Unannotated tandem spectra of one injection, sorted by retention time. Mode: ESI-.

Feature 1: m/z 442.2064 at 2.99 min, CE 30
[59.014]=3;
[442.207]=100

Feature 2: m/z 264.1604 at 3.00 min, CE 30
[67.177]=8;
[82.651]=9;
[100.894]=7;
[115.509]=8;
[264.160]=100

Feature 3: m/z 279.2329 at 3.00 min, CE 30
[53.064]=8;
[195.019]=10;
[269.090]=10;
[279.233]=100

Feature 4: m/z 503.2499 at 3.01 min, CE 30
[57.070]=21;
[59.014]=31;
[144.918]=24;
[305.248]=41;
[306.253]=100

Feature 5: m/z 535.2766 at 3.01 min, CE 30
[87.009]=80;
[91.019]=81;
[101.858]=78;
[180.903]=86;
[271.110]=76;
[278.819]=93;
[281.248]=82;
[340.225]=82;
[440.803]=100

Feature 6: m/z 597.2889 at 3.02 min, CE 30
[71.933]=72;
[92.947]=73;
[94.969]=91;
[100.978]=90;
[104.930]=74;
[106.050]=100;
[123.026]=72;
[136.979]=71;
[148.927]=75;
[153.984]=74;
[175.907]=72;
[176.133]=74;
[188.839]=77;
[201.932]=77;
[207.199]=72;
[216.015]=72;
[216.832]=71;
[242.293]=89;
[280.942]=75;
[287.190]=80;
[303.964]=72;
[328.008]=72;
[337.000]=79;
[338.230]=72;
[357.346]=72;
[389.100]=78;
[401.852]=71;
[417.176]=75;
[429.499]=72;
[441.152]=75;
[456.033]=81;
[469.772]=79;
[505.878]=75;
[517.947]=84;
[564.292]=82;
[590.159]=77

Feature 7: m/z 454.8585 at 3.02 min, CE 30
[59.014]=48;
[61.988]=19;
[78.066]=16;
[78.919]=100;
[83.886]=15;
[136.891]=14;
[437.363]=17

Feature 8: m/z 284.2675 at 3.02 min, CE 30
[61.578]=9;
[87.422]=9;
[95.417]=9;
[133.090]=9;
[284.267]=100

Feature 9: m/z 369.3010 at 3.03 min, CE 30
[59.014]=28;
[117.129]=15;
[322.237]=15;
[337.693]=15;
[369.305]=100

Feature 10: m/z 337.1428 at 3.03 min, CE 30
[55.113]=98;
[56.259]=95;
[59.556]=100;
[329.393]=99

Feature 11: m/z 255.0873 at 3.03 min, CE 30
[130.897]=100

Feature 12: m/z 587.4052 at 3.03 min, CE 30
[89.921]=5;
[171.060]=5;
[205.035]=4;
[213.076]=5;
[288.293]=100;
[289.295]=5;
[295.258]=5;
[311.187]=5;
[513.368]=19;
[526.005]=6

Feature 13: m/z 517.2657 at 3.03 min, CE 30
[59.014]=100;
[61.989]=59;
[87.009]=65;
[113.061]=64

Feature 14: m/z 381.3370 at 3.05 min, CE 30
[138.139]=10;
[190.200]=8;
[217.003]=14;
[239.182]=7;
[381.341]=100

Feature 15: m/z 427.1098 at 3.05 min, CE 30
[53.973]=15;
[59.014]=100;
[145.053]=14;
[367.089]=96

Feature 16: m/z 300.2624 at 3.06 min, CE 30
[59.014]=57;
[87.009]=31;
[179.809]=36;
[300.263]=100

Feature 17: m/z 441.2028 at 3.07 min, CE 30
[59.014]=2;
[294.150]=1;
[384.132]=1;
[396.299]=1;
[397.302]=1;
[441.204]=100

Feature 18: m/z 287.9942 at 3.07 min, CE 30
[59.014]=100;
[203.973]=9;
[227.973]=10;
[257.951]=5

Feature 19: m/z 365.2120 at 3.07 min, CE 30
[150.989]=14;
[196.001]=5;
[210.238]=5;
[252.787]=4;
[365.212]=100

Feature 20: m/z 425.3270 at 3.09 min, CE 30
[61.988]=22;
[150.988]=90;
[365.165]=46;
[425.328]=100

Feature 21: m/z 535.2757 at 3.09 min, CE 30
[61.988]=44;
[66.894]=21;
[281.250]=100;
[315.228]=23

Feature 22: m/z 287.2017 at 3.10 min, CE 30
[59.014]=100;
[203.974]=13;
[227.973]=14;
[243.212]=13;
[287.199]=14

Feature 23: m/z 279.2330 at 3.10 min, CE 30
[53.397]=7;
[75.357]=8;
[81.790]=9;
[84.417]=7;
[279.233]=100

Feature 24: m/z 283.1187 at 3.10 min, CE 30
[239.164]=100

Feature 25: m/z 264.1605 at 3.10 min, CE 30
[73.308]=10;
[184.109]=11;
[228.278]=11;
[264.161]=100

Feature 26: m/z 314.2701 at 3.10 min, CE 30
[59.014]=64;
[70.030]=100;
[87.009]=22;
[225.223]=30;
[266.249]=40;
[282.247]=26;
[286.277]=25;
[314.274]=94

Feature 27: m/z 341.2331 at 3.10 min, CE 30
[59.014]=91;
[74.094]=43;
[232.273]=45;
[341.231]=100

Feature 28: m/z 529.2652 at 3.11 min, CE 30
[61.988]=34;
[68.937]=19;
[158.975]=24;
[305.249]=100

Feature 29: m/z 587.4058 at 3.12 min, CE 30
[85.554]=11;
[288.293]=100;
[513.370]=16

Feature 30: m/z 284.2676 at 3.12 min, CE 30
[59.014]=16;
[159.174]=13;
[284.268]=100

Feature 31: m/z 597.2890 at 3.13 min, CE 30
[75.469]=79;
[87.009]=96;
[119.272]=79;
[128.862]=79;
[153.779]=94;
[274.676]=100;
[459.373]=92

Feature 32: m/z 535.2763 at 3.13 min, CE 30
[59.014]=100;
[142.718]=75;
[529.166]=60

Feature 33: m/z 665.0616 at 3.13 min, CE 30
[101.024]=36;
[115.040]=100;
[145.990]=28;
[158.976]=34;
[228.976]=31;
[267.234]=54;
[281.249]=42

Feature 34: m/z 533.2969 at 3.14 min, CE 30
[59.014]=67;
[97.066]=100;
[167.826]=72;
[247.871]=66;
[272.904]=60;
[352.220]=73;
[418.179]=74;
[501.658]=75

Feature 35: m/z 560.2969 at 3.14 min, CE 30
[61.988]=7;
[281.249]=100;
[281.286]=9;
[282.252]=6;
[478.298]=16

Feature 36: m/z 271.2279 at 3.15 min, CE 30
[59.014]=100;
[87.009]=51;
[213.151]=37;
[271.230]=87

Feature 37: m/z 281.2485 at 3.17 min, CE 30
[281.141]=1;
[281.182]=1;
[281.249]=100;
[281.330]=1

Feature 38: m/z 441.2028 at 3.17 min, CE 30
[59.014]=4;
[397.308]=2;
[441.204]=100

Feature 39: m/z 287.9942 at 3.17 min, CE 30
[59.014]=100;
[99.045]=5;
[203.974]=12;
[227.974]=12

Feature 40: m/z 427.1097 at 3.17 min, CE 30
[59.014]=100;
[59.991]=8;
[87.009]=8;
[367.090]=93

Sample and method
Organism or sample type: Caenorhabditis elegans
Acquired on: Thermo Orbitrap ID-X Tribrid
This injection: genotype: wild type; material: whole worms (day 1 adults); medium: NGM plates with OP50, 51 mM NaCl; method: negative mode lipidomics, C18; time: day 1 adult; chromatography: Reversed phase; Thermo Accucore Vanquish C18+ UHPLC (100 x 2.1mm, 1.5um)
Study: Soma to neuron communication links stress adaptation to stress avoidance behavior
